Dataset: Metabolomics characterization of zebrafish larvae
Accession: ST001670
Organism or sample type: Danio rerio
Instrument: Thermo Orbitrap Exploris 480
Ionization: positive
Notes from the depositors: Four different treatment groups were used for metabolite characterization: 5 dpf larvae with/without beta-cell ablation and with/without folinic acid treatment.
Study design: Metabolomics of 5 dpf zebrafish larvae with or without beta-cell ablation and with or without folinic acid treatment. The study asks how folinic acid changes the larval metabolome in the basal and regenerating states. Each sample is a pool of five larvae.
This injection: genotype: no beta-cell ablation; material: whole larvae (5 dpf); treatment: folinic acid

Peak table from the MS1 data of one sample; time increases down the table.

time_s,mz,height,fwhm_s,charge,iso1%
174,564.305,1.3e5,3,-,-
174,553.201,1.2e5,3,-,-
174,381.275,1.2e5,3,-,-
174,581.308,1.2e5,3,-,-
174,579.293,1.1e5,3,-,-
174,230.140,1.0e5,13,-,-
174,490.353,9.5e4,3,-,-
174,414.322,8.9e4,4,-,-
174,762.530,5.1e5,19,1,43
174,314.181,2.4e5,4,-,-
174,630.422,1.5e5,4,-,-
174,320.106,1.4e5,4,-,-
174,310.131,1.3e5,10,-,-
174,453.350,1.2e5,3,-,-
174,377.284,9.0e4,4,-,-
175,330.227,1.0e5,3,-,-
175,665.420,8.0e4,5,-,-
176,489.315,3.8e5,5,2,42
176,445.288,3.6e5,6,2,41
176,511.328,3.3e5,5,2,49
176,379.249,2.9e5,5,2,42
176,533.343,2.8e5,4,2,49
176,555.354,2.7e5,5,2,58
176,621.393,1.9e5,5,2,60
176,599.381,1.7e5,6,-,-
176,191.091,1.6e5,16,-,-
176,443.273,1.6e5,6,-,-
176,324.130,1.2e5,8,-,-
176,643.407,1.2e5,5,2,59
176,652.412,3.8e5,7,1,32
176,467.301,3.7e5,5,2,52
176,423.275,3.3e5,5,2,39
176,401.262,3.1e5,5,-,-
176,696.438,2.6e5,6,1,36
176,577.367,2.4e5,5,2,44
176,432.134,1.7e5,4,-,-
176,740.464,1.6e5,5,-,-
176,245.186,1.4e5,3,-,-
176,784.489,1.2e5,4,-,-
176,465.286,1.2e5,6,2,43
176,165.051,1.0e5,15,-,-
176,828.516,9.0e4,5,-,-
176,780.459,8.2e4,6,-,-
176,687.432,7.9e4,5,-,-
177,330.337,2.0e5,5,-,-
177,736.433,1.5e5,7,1,30
178,608.386,4.8e5,8,1,29
178,399.246,1.9e5,7,-,-
178,421.259,1.8e5,6,2,49
178,310.311,1.2e5,18,-,-
178,377.234,1.2e5,6,-,-
178,334.332,1.2e5,16,-,-
178,244.191,1.0e5,6,-,-
178,629.547,1.0e5,23,-,-
179,564.359,5.6e5,8,1,30
179,246.206,5.1e5,53,1,16
179,746.534,4.7e5,19,-,-
179,648.380,2.4e5,10,1,30
179,692.407,2.1e5,8,1,33
179,788.545,2.1e5,24,-,-
179,197.092,1.5e5,10,-,-
179,316.212,3.8e5,5,1,20
179,393.286,3.7e5,3,-,-
179,376.259,2.8e5,3,-,-
179,850.560,1.9e5,21,-,-
179,238.094,1.1e5,20,-,-
180,604.355,2.5e5,13,1,32
180,184.133,1.1e5,16,-,-
180,72.081,1.1e5,38,-,-
180,247.166,9.0e4,45,-,-
180,89.107,8.9e4,21,-,-
180,334.059,8.9e4,12,-,-
181,202.144,8.4e4,28,-,-
181,263.142,1.7e5,4,-,-
182,560.328,2.5e5,14,1,28
182,603.535,1.9e5,22,1,50
182,302.086,1.7e5,20,-,-
182,321.156,1.3e5,5,-,-
182,851.562,1.2e5,21,-,-
182,336.326,9.6e4,14,-,-
182,790.520,8.7e4,14,1,65
182,116.071,8.4e4,38,-,-
183,747.537,2.5e5,20,-,-
183,242.092,9.6e4,5,-,-
184,274.274,2.8e5,8,1,17
184,516.302,2.2e5,43,-,-
184,704.487,8.4e4,18,1,44
185,296.096,3.5e5,21,-,-
185,880.591,2.9e5,16,1,57
185,789.550,1.1e5,21,-,-
185,816.538,1.0e5,13,-,-
185,855.579,1.0e5,21,1,40
187,97.040,1.6e5,28,-,-
187,322.097,1.0e5,8,-,-
187,524.452,9.9e4,16,-,-
188,298.097,6.5e5,40,1,13
188,678.471,1.7e5,21,1,40
188,628.195,1.2e5,17,1,55
189,327.201,4.1e5,36,-,-
189,436.400,3.6e5,16,1,27
189,480.426,1.7e5,15,-,-
189,371.228,1.7e5,36,1,16
189,420.405,1.3e5,16,1,29
189,469.400,1.0e5,25,1,31
190,419.373,1.9e5,16,-,-
190,472.275,1.5e5,40,-,-
190,870.564,1.1e5,16,1,57
190,247.094,1.1e5,41,-,-
190,776.545,8.1e4,17,-,-
191,397.329,1.3e5,17,-,-
192,732.481,8.4e4,17,-,-
192,301.205,2.4e5,34,-,-
193,190.064,3.7e5,26,-,-
195,840.569,1.5e5,45,1,47
195,270.191,1.3e5,22,-,-
196,284.207,2.2e5,23,-,-
197,443.385,3.2e5,19,-,-
197,872.580,1.8e5,13,1,49
197,305.157,1.7e5,27,-,-
197,778.570,1.0e5,36,-,-
197,349.183,9.6e4,27,-,-
197,197.127,9.0e4,22,-,-
198,240.181,5.1e5,21,1,11
198,454.389,2.6e5,14,-,-
198,866.578,1.2e5,20,-,-
199,233.079,1.1e5,21,-,-
199,444.388,8.8e4,19,-,-
199,479.345,7.6e4,5,2,39
200,864.575,5.6e5,21,1,56
200,429.377,5.0e5,13,1,20
200,261.131,2.9e5,31,-,-
200,414.358,1.7e5,18,-,-
200,213.153,1.1e5,23,-,-
200,428.249,9.5e4,40,-,-
200,455.393,9.0e4,13,-,-
200,501.358,8.7e4,22,-,-
201,257.179,1.8e5,29,-,-
201,112.051,1.2e5,45,-,-
201,89.071,8.9e4,24,-,-
202,226.165,2.3e5,21,-,-
203,746.570,1.7e5,50,-,-
203,794.594,1.2e5,16,-,-
203,810.599,1.1e5,18,-,-
203,196.126,7.3e5,26,-,-
203,87.625,2.0e5,39,-,-
203,458.807,1.1e5,5,2,54
203,471.416,1.1e5,12,1,35
203,538.468,1.1e5,13,-,-
203,87.736,8.7e4,44,-,-
203,762.491,8.4e4,9,1,37
204,898.596,3.4e5,15,1,57
204,177.112,1.5e5,27,-,-
204,816.641,1.2e5,44,-,-
204,664.456,1.1e5,23,-,-
204,606.554,8.9e4,17,-,-
204,706.507,8.3e4,34,-,-
206,346.332,1.3e5,55,-,-
206,196.154,1.2e5,16,-,-
206,856.547,8.6e4,14,-,-
206,442.389,8.0e4,13,-,-
207,800.522,1.8e5,11,-,-
207,494.442,1.5e5,21,1,36
207,451.419,2.1e5,17,-,-
207,639.341,1.2e5,17,-,-
207,776.507,1.1e5,10,1,63
207,666.368,9.0e4,16,-,-
207,143.081,8.0e4,21,-,-
209,450.416,7.6e5,19,-,-
209,790.560,6.1e5,25,1,52
209,173.078,5.6e5,16,1,6
209,148.039,2.1e5,44,-,-
209,605.551,1.8e5,21,-,-
209,596.371,1.1e5,14,1,38
209,203.139,8.4e4,20,-,-
209,764.606,7.8e4,41,-,-
210,433.389,3.6e5,18,1,26
210,638.337,3.4e5,17,-,-
210,89.060,3.2e5,20,-,-
210,621.311,2.9e5,14,1,32
211,456.405,5.2e5,12,1,27
211,216.087,3.4e5,23,1,14
211,464.386,1.7e5,11,1,32
211,183.149,1.7e5,27,-,-
211,133.086,1.4e5,21,-,-
211,391.284,1.3e5,14,-,-
211,882.608,1.1e5,19,1,46
211,182.139,1.1e5,14,-,-
211,801.526,9.6e4,18,-,-
211,406.389,9.2e4,38,-,-
211,224.057,8.9e4,21,-,-
211,108.056,5.4e5,43,-,-
211,571.359,5.0e5,15,-,-
211,244.081,2.0e5,12,-,-
211,598.387,1.3e5,11,1,35
211,318.181,1.2e5,22,-,-
211,297.081,1.1e5,28,-,-
211,663.454,8.8e4,36,-,-
212,590.322,2.1e5,18,-,-
212,194.057,1.2e5,26,-,-
213,480.345,6.7e5,11,1,30
213,572.371,2.2e5,12,1,30
213,184.073,1.9e5,20,-,-
213,212.092,1.3e5,13,-,-
213,252.109,1.1e5,47,-,-
214,449.802,1.9e5,9,2,51
214,185.038,1.1e5,19,-,-
214,221.092,1.1e5,17,-,-
215,675.676,7.1e5,12,1,49
215,383.400,1.1e5,6,-,-
215,224.103,1.1e5,27,-,-
215,747.573,9.8e4,43,-,-
215,591.325,9.6e4,13,-,-
215,455.370,8.5e4,10,-,-
215,190.097,6.6e5,26,-,-
215,590.382,1.6e5,10,-,-
215,146.064,9.2e4,46,-,-
215,321.315,9.1e4,10,-,-
215,364.101,7.8e4,29,-,-
215,267.157,7.6e4,10,-,-
217,121.076,7.8e4,29,-,-
218,340.260,6.9e5,39,-,-
218,548.371,5.6e5,12,-,-
218,188.103,1.9e5,22,-,-
218,547.359,9.3e4,18,-,-
218,434.807,9.0e4,5,2,53
219,544.339,5.1e5,18,1,32
219,464.314,9.2e4,10,-,-
219,222.084,8.8e4,6,-,-
219,534.356,8.1e4,14,-,-
220,784.491,2.5e5,19,1,60
220,178.086,7.6e4,21,-,-
220,82.053,4.8e5,5,-,-
220,546.355,2.9e5,19,-,-
220,549.375,1.8e5,10,-,-
220,452.314,1.4e5,9,-,-
221,528.308,1.4e5,20,1,24
221,94.729,1.0e5,10,-,-
221,222.112,9.3e4,12,-,-
222,798.565,1.0e5,17,-,-
222,80.037,1.8e5,197,-,-
223,543.328,4.7e5,20,-,-
223,536.371,3.6e5,10,1,29
223,466.330,3.0e5,9,-,-
223,165.064,2.9e5,30,-,-
223,87.625,1.5e5,17,-,-
223,788.668,1.2e5,30,-,-
223,824.579,1.0e5,18,1,46
223,408.791,1.0e5,11,-,-
224,776.521,8.9e4,22,-,-
224,421.799,8.0e4,12,-,-
225,94.729,1.7e5,4,-,-
226,538.387,6.1e5,10,1,35
226,82.053,5.1e5,7,-,-
226,222.113,1.1e5,16,-,-
227,579.422,3.1e5,12,-,-
228,512.361,1.5e5,10,-,-
228,518.323,6.1e5,13,1,25
228,124.087,1.8e5,14,-,-
228,94.841,1.4e5,7,-,-
228,740.523,1.3e5,12,-,-
229,802.538,5.5e5,23,-,-
229,223.095,2.8e5,30,-,-
229,574.318,1.7e5,10,1,23
229,494.359,1.7e5,11,1,31
229,548.334,1.5e5,11,1,29
230,508.376,2.1e5,10,-,-
230,478.327,8.5e4,4,-,-
230,506.325,1.7e5,11,-,-
230,484.436,1.5e5,10,1,39
230,508.457,1.5e5,19,-,-
230,497.295,9.6e4,7,-,-
230,852.447,8.7e4,25,-,-
231,803.542,2.6e5,20,-,-
231,94.840,1.8e5,3,-,-
231,82.048,1.1e5,97,-,-
232,500.277,1.6e5,20,1,29
232,510.391,1.5e5,8,1,32
233,94.729,3.9e5,27,-,-
233,341.263,1.4e5,37,-,-
234,483.361,3.9e5,8,-,-
234,464.313,1.3e5,8,-,-
234,478.332,8.0e4,3,-,-
234,492.308,7.7e4,12,-,-
236,606.450,5.2e5,8,1,37
236,504.307,2.5e5,7,-,-
236,478.293,2.3e5,12,1,23
236,341.305,1.6e5,7,-,-
237,79.230,1.0e5,10,-,-
237,79.008,9.2e4,10,-,-
237,538.423,7.9e4,7,-,-
237,580.434,1.9e5,8,1,37
237,280.075,1.1e5,6,-,-
237,484.366,7.7e4,8,-,-
238,871.078,1.1e5,14,-,-
238,216.123,1.1e5,22,-,-
238,553.059,1.1e5,10,-,-
238,342.044,1.1e5,12,-,-
239,721.055,2.1e5,17,-,-
239,336.053,1.5e5,15,-,-
239,188.128,4.0e5,15,1,10
239,177.043,3.5e5,14,-,-
239,179.041,2.9e5,16,-,-
239,873.075,2.2e5,10,-,-
239,874.074,2.1e5,14,1,83
239,872.076,1.7e5,9,-,-
239,552.060,1.5e5,10,-,-
239,283.050,1.3e5,15,-,-
239,79.230,1.3e5,6,-,-
239,287.044,1.2e5,15,-,-
239,79.008,1.1e5,4,-,-
239,79.452,1.0e5,6,-,-
239,446.053,9.6e4,13,1,40
239,551.062,8.3e4,18,-,-
239,870.080,8.1e4,8,-,-
240,170.118,6.6e5,16,1,12
240,707.076,3.7e5,16,1,10
240,338.050,3.3e5,16,-,-
240,340.047,2.9e5,16,-,-
240,285.047,2.1e5,13,-,-
240,181.038,1.1e5,14,-,-
240,87.625,9.9e4,3,-,-
240,468.343,7.6e4,12,-,-
241,82.053,4.9e5,14,-,-
241,554.057,1.1e5,9,-,-
243,334.059,1.7e5,4,-,-
243,440.314,1.1e5,8,1,28
243,424.145,9.9e4,12,-,-
244,139.050,4.7e5,7,-,-
244,212.092,2.6e5,4,-,-
244,208.097,2.0e5,4,-,-
244,97.620,1.7e5,5,-,-
244,236.091,1.6e5,4,-,-
244,601.278,7.9e4,7,-,-
245,182.081,3.4e5,5,-,-
245,194.057,2.1e5,5,-,-
245,94.841,2.0e5,20,-,-
245,178.086,1.8e5,4,-,-
245,243.134,1.6e5,22,-,-
245,214.082,1.5e5,7,-,-
245,435.815,1.3e5,5,2,40
245,87.625,1.1e5,4,-,-
245,422.807,1.1e5,7,2,68
245,151.061,9.7e4,16,-,-
245,401.784,8.8e4,4,-,-
245,165.055,8.1e4,3,-,-
245,121.040,8.1e4,8,-,-
245,463.128,4.7e5,5,1,23
245,150.055,3.4e5,12,1,10
245,234.062,2.4e5,33,-,-
245,206.067,9.4e4,8,-,-
245,186.058,7.7e4,88,-,-
246,252.073,4.6e5,12,-,-
246,358.113,2.1e5,31,-,-
246,97.731,1.2e5,5,-,-
246,252.109,9.3e4,27,-,-
247,169.043,6.8e5,14,1,8
247,512.371,4.0e5,8,1,27
247,852.598,2.9e5,12,-,-
247,202.180,1.8e5,23,-,-
247,256.090,1.2e5,8,-,-
247,267.157,1.0e5,6,-,-
247,311.110,9.1e4,12,-,-
247,316.065,8.5e4,10,-,-
247,364.100,8.0e4,16,-,-
247,244.081,1.8e5,15,-,-
247,420.405,1.7e5,20,-,-
247,403.378,1.2e5,18,-,-
247,826.593,1.2e5,16,-,-
247,784.549,1.1e5,25,1,52
247,663.454,1.0e5,40,-,-
247,874.536,1.0e5,8,1,55
247,736.528,9.5e4,12,-,-
249,224.057,1.6e5,51,-,-
249,92.948,1.0e5,7,-,-
250,752.522,5.7e5,18,-,-
250,454.347,2.3e5,30,-,-
250,281.107,1.4e5,17,-,-
250,87.625,1.4e5,14,-,-
250,322.097,8.9e4,12,-,-
252,196.064,2.4e5,10,-,-
252,407.119,1.3e5,23,-,-
252,89.396,1.0e5,8,-,-
252,387.112,1.0e5,10,-,-
253,753.526,2.7e5,19,-,-
253,786.507,2.0e5,22,1,50
254,194.097,1.8e5,18,-,-
254,726.507,1.0e5,14,1,39
254,858.505,8.5e4,20,-,-
254,702.214,7.6e4,27,-,-
257,866.570,3.2e5,27,1,62
258,878.480,1.2e5,12,1,48
258,93.059,9.1e4,13,-,-
258,86.505,7.9e4,10,-,-
263,762.544,5.1e5,28,1,48
263,675.544,4.8e5,25,1,44
263,97.620,6.0e5,25,-,-
263,180.088,3.8e5,22,-,-
263,97.731,3.2e5,25,-,-
263,92.948,2.0e5,21,-,-
263,750.542,1.6e5,32,1,55
